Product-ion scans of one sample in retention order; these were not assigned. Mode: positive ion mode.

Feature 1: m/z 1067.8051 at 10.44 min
116.971[3]
195.035[15]
237.082[100]
637.527[3]
638.502[40]
849.780[3]
874.797[2]
879.735[5]
1050.737[5]

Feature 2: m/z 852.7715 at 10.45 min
551.495[8]
552.499[13]
553.505[13]
554.508[9]
576.504[5]
577.506[15]
578.513[21]
579.514[18]
580.527[5]
852.780[100]

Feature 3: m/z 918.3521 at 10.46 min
611.898[5]
612.883[31]
613.888[100]
614.896[31]
615.894[3]
915.386[3]
918.345[63]

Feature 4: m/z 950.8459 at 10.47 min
575.504[25]
577.517[72]
601.515[23]
603.529[74]
629.545[42]
649.516[23]
651.532[87]
653.547[49]
677.548[62]
933.786[100]

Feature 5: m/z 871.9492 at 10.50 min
250.253[14]
252.271[15]
369.355[18]
572.579[98]
574.591[100]
575.500[22]
576.506[15]
600.606[19]
854.726[16]
854.833[40]

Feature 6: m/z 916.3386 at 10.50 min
59.063[3]
610.872[13]
611.877[87]
612.884[82]
613.890[40]
614.893[5]
916.335[100]

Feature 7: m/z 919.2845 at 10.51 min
612.886[7]
613.890[73]
614.894[100]
615.899[10]

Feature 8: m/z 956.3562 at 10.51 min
59.063[6]
100.113[2]
575.511[1]
613.897[3]
614.896[4]
615.897[1]
682.613[1]
938.856[1]
953.278[1]
956.357[100]

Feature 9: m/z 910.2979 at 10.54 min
605.849[15]
606.849[20]
607.854[17]
608.858[17]
609.867[14]
610.876[9]
611.876[4]
612.883[5]
905.757[18]
910.298[100]

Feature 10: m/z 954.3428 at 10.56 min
578.509[25]
604.528[14]
653.564[11]
654.562[45]
680.557[16]
760.590[25]
936.783[18]
936.810[14]
937.812[20]
954.344[100]

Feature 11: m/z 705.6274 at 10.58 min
59.063[29]
161.133[5]
184.072[5]
215.180[6]
229.194[6]
243.215[5]
257.223[6]
299.263[4]
369.350[52]
705.624[100]

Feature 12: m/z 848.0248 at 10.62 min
523.470[23]
548.489[16]
549.482[29]
550.483[21]
551.501[100]
575.490[17]
575.519[16]
577.513[41]
579.532[13]
602.540[18]

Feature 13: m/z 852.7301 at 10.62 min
550.490[7]
551.500[28]
552.506[62]
553.509[61]
577.518[32]
578.521[92]
579.524[100]
580.535[4]
581.537[5]
607.554[5]

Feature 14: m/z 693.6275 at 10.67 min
147.117[2]
161.133[3]
162.136[3]
369.351[25]
370.354[89]
371.358[100]
372.360[45]
676.602[4]
693.623[54]

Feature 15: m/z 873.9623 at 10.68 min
574.491[29]
574.591[100]
575.504[67]
576.511[83]
577.523[34]
599.507[39]
600.508[73]
601.514[32]
815.685[29]
856.737[50]

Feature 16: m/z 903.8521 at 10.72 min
578.518[5]
601.516[22]
602.521[44]
603.533[55]
604.536[100]
605.548[19]
606.551[38]
629.548[3]
630.550[9]
886.788[13]

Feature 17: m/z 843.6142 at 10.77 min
116.968[4]
195.036[100]
843.617[21]

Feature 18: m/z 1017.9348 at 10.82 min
157.085[1]
161.130[1]
369.351[47]
647.576[2]
649.608[1]
729.653[1]
737.686[2]
883.770[41]
957.749[1]
1017.928[100]

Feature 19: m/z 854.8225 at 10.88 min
551.501[18]
552.506[52]
553.508[49]
579.533[28]
580.536[80]
581.539[100]
609.570[3]

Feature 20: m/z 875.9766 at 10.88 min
575.504[36]
576.503[83]
577.515[53]
578.520[83]
601.520[38]
602.520[100]
602.622[8]
603.534[19]
604.540[7]
858.771[17]

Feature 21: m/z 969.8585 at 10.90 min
59.063[4]
600.513[2]
670.596[3]
672.597[2]
884.771[32]
909.787[6]
911.794[4]
911.832[2]
952.848[1]
969.852[100]

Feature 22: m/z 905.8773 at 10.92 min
578.522[10]
603.533[56]
604.536[86]
605.548[71]
606.551[100]
607.565[10]
608.568[19]
631.563[7]
632.568[16]
888.805[8]

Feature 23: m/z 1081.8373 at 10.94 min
116.968[5]
195.035[88]
1081.828[100]

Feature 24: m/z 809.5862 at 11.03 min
184.073[4]
321.210[10]
369.352[40]
370.354[2]
381.230[11]
749.575[100]
750.583[7]
767.588[5]
809.588[76]

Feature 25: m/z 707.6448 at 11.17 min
59.063[44]
647.624[5]
707.637[100]

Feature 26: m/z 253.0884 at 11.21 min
59.064[46]
88.938[2]
114.953[3]
116.969[71]
134.978[6]
152.991[2]
195.036[100]
253.090[11]

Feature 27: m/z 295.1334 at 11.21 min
116.968[53]
134.979[7]
152.990[2]
195.036[95]
237.083[100]
295.136[5]

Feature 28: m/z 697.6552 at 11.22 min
59.063[13]
147.113[5]
203.182[3]
369.358[5]
397.382[56]
398.385[100]
582.534[4]
680.502[3]
680.638[4]
697.664[64]

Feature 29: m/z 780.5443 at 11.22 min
184.075[2]
239.235[2]
521.474[2]
535.463[2]
575.494[4]
597.488[12]
721.478[10]
745.588[2]
745.636[4]
780.545[100]

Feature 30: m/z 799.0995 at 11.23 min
217.018[58]
393.041[4]
411.046[100]
587.068[4]
605.074[32]
799.108[16]

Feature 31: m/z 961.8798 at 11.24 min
59.063[4]
576.506[3]
577.517[4]
578.520[4]
661.610[4]
662.614[6]
687.631[4]
688.629[10]
958.777[2]
961.890[100]

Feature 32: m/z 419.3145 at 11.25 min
57.074[12]
71.089[27]
116.969[9]
127.147[20]
149.024[100]
167.038[10]
195.035[33]
275.161[21]
293.181[16]
419.310[62]

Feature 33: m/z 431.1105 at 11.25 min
116.969[16]
134.978[3]
195.036[67]
237.083[100]
431.111[10]

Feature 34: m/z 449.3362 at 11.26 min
59.063[100]
116.962[5]
116.974[3]
195.035[19]
196.033[7]
197.045[2]
255.086[6]

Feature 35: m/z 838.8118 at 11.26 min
537.517[14]
551.503[14]
565.553[100]
579.529[6]
593.576[4]
761.499[5]
778.596[5]
779.604[4]
821.792[9]
838.816[35]

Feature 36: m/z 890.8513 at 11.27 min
575.505[6]
589.553[20]
591.568[100]
593.587[44]
603.529[13]
617.583[55]
619.608[6]
645.619[6]
873.814[14]
890.847[94]

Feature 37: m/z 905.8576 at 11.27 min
59.064[3]
603.525[7]
604.536[11]
605.545[10]
606.551[20]
608.560[2]
608.586[1]
631.567[1]
632.567[2]
905.848[100]

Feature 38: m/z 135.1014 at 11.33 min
73.068[100]
73.090[3]
89.062[35]
90.915[2]
98.979[5]
117.094[7]
135.104[47]

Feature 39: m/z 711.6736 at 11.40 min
59.063[46]
217.015[1]
237.078[1]
253.084[1]
369.333[2]
369.355[5]
370.360[3]
652.465[2]
694.691[2]
711.674[100]

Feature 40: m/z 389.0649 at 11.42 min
116.968[29]
134.978[4]
152.989[2]
195.036[100]
371.054[20]
389.064[7]

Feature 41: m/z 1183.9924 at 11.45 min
429.371[78]
430.375[3]
445.365[28]
503.425[2]
884.774[3]
1125.941[2]
1183.997[100]

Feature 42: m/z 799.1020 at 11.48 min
217.018[59]
393.037[3]
411.045[100]
587.057[4]
605.073[32]
799.099[21]

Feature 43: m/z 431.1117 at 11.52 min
116.968[16]
134.978[3]
195.036[70]
237.082[100]
431.111[9]

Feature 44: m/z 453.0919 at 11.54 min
217.018[33]
259.065[100]
453.090[31]

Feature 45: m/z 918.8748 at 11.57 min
575.500[13]
603.532[6]
617.595[4]
619.598[49]
621.617[53]
645.613[81]
647.627[11]
673.643[7]
901.847[10]
918.873[100]

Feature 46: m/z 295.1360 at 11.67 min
116.968[53]
134.979[7]
152.989[2]
195.036[98]
237.083[100]
295.137[4]

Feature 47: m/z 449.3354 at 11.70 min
59.063[96]
195.036[15]
197.036[7]
217.022[5]
238.995[8]
302.979[5]
344.997[5]
389.020[6]
391.242[5]
449.336[100]

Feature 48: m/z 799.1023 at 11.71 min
217.018[57]
393.036[3]
411.046[100]
587.056[4]
605.074[28]
799.101[17]

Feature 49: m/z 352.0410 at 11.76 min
59.063[7]
146.873[15]
148.888[23]
195.034[6]
232.983[100]
250.994[27]
292.020[6]
293.005[63]
311.013[14]
352.042[16]

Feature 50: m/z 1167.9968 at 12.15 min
429.371[100]
430.378[2]
445.366[36]
503.420[5]
1167.990[82]

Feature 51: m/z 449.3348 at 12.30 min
59.063[86]
116.967[3]
195.034[14]
196.042[4]
197.042[5]
239.001[3]
253.086[3]
255.094[4]
389.014[5]
449.338[100]

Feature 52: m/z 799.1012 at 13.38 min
217.018[56]
393.035[3]
411.045[100]
587.059[5]
605.074[31]
799.100[17]

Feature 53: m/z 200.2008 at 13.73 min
54.988[5]
56.967[2]
71.953[4]
98.976[100]
114.092[6]
116.986[3]
140.002[14]
158.997[9]
159.033[8]
200.200[61]

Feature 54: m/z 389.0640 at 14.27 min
116.968[28]
134.978[4]
152.989[2]
195.036[100]
371.054[19]
389.064[6]

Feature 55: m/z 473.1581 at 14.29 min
116.967[16]
134.979[4]
195.035[80]
217.015[3]
237.083[100]
279.095[9]
390.970[4]
413.266[3]
415.067[3]
473.156[23]

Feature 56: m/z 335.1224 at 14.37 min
59.063[3]
146.875[3]
217.018[3]
230.998[2]
232.982[5]
256.963[12]
274.939[2]
274.976[3]
314.980[2]
335.125[100]

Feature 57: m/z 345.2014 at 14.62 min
59.063[32]
104.993[26]
154.072[3]
180.980[6]
181.015[23]
199.024[7]
216.027[4]
262.981[100]
328.082[81]
328.207[4]

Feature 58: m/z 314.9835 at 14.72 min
59.062[9]
116.968[6]
149.060[7]
212.907[6]
232.989[20]
254.979[12]
255.000[19]
255.051[22]
256.965[17]
314.988[100]

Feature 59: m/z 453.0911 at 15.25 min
217.019[35]
259.065[100]
453.092[27]

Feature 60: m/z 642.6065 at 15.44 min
59.064[4]
341.304[35]
371.054[3]
372.055[7]
448.369[4]
448.978[7]
449.004[3]
566.073[7]
607.563[100]
607.596[11]

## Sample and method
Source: Homo sapiens
Run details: clinical group: bipolar disorder (type I); method: positive mode QTOF; material: fasted plasma
Title: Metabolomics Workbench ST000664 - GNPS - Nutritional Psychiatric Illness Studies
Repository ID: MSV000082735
